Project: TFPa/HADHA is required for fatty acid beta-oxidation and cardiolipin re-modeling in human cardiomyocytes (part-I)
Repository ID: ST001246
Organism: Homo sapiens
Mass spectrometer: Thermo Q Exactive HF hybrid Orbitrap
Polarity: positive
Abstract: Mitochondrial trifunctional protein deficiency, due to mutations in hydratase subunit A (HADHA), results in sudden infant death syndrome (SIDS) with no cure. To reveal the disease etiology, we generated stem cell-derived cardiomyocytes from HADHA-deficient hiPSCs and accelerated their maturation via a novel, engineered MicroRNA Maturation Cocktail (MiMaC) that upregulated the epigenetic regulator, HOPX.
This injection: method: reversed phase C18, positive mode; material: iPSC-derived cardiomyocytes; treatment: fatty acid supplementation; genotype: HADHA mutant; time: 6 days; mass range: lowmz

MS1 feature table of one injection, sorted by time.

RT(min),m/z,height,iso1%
9.11,149.0163,2.3e5,-
9.11,214.9546,1.6e5,-
9.13,850.7067,6.4e5,63
9.13,573.4874,4.2e5,35
9.13,575.5029,2.3e5,48
9.13,760.5848,2.2e5,-
9.13,368.2699,1.9e5,-
9.13,339.2360,1.7e5,-
9.13,797.7850,1.7e5,33
9.14,338.3416,2.4e5,-
9.14,409.3826,2.2e5,-
9.14,419.3154,2.1e5,-
9.16,214.0316,2.1e5,-
9.17,196.1807,1.6e5,-
9.19,135.0837,5.8e5,-
9.19,121.0285,2.8e5,-
9.19,130.1533,2.2e5,-
9.19,315.2103,1.8e5,-
9.20,132.1383,7.7e5,7
9.20,1128.3148,3.4e5,100
9.20,627.5345,3.3e5,-
9.21,757.6128,1.7e6,55
9.21,381.2830,8.0e5,-
9.21,188.0549,3.8e5,-
9.21,279.1771,3.2e5,-
9.21,802.6711,3.0e5,73
9.22,663.4534,2.4e5,-
9.22,750.5582,2.2e5,-
9.22,844.7172,2.1e5,73
9.22,1132.3116,1.7e5,31
9.22,779.5934,1.7e5,-
9.23,125.1074,4.9e5,-
9.24,135.0837,4.8e5,-
9.24,130.1534,2.0e5,-
9.25,964.8117,1.5e6,-
9.25,907.7287,1.5e6,-
9.25,279.1451,3.7e5,-
9.25,921.7438,3.1e5,-
9.25,923.7679,2.9e5,-
9.25,625.5187,2.3e5,57
9.25,196.1591,1.8e5,-
9.25,190.0499,1.8e5,-
9.25,938.7868,1.7e5,-
9.26,936.7804,6.1e5,-
9.26,535.3782,2.3e5,-
9.26,467.3160,2.2e5,28
9.26,903.6525,1.6e5,-
9.28,213.2317,2.2e5,-
9.28,214.9529,2.0e5,-
9.29,910.7554,1.0e6,31
9.29,197.0808,9.7e5,-
9.29,279.1523,5.9e5,-
9.29,130.1612,5.6e5,-
9.29,603.4412,1.7e5,-
9.29,220.4265,1.6e5,-
9.29,965.8151,1.1e6,43
9.29,901.6470,6.1e5,81
9.29,937.7842,4.2e5,-
9.29,220.1754,2.2e5,-
9.29,399.2527,1.5e5,-
9.32,640.6239,1.8e5,60
9.32,537.3947,1.6e5,-
9.33,125.1074,4.4e5,-
9.35,797.7859,3.5e5,57
9.35,149.0164,2.6e5,-
9.35,282.2793,1.8e5,-
9.35,130.1533,3.0e5,-
9.35,429.2402,2.7e5,-
9.35,303.1470,2.4e5,-
9.36,214.1479,2.4e5,-
9.37,158.9641,2.1e5,-
9.37,149.0304,2.0e5,-
9.37,766.6912,1.7e5,37
9.38,142.0040,2.4e5,-
9.38,326.2230,2.1e5,-
9.38,196.1796,2.0e5,-
9.38,214.0673,1.6e5,-
9.39,142.9964,1.5e5,-
9.40,210.3147,2.0e5,-
9.40,214.0335,2.1e5,-
9.40,164.9206,1.7e5,-
9.41,832.6966,5.5e5,64
9.41,691.4180,1.7e5,-
9.42,196.1592,2.1e5,-
9.42,132.1383,8.3e5,7
9.42,797.6634,2.1e5,57
9.43,792.7076,4.1e5,63
9.43,342.1676,1.6e5,-
9.44,868.7378,2.6e5,66
9.44,432.2381,1.7e5,-
9.45,129.1023,6.5e5,-
9.45,135.0838,5.4e5,-
9.45,419.3155,2.0e5,-
9.45,217.9693,1.7e5,-
9.45,210.3140,1.7e5,-
9.47,371.3155,1.8e5,-
9.47,214.1447,1.7e5,-
9.48,279.1451,2.8e5,-
9.48,130.1545,2.0e5,-
9.48,210.0584,1.7e5,-
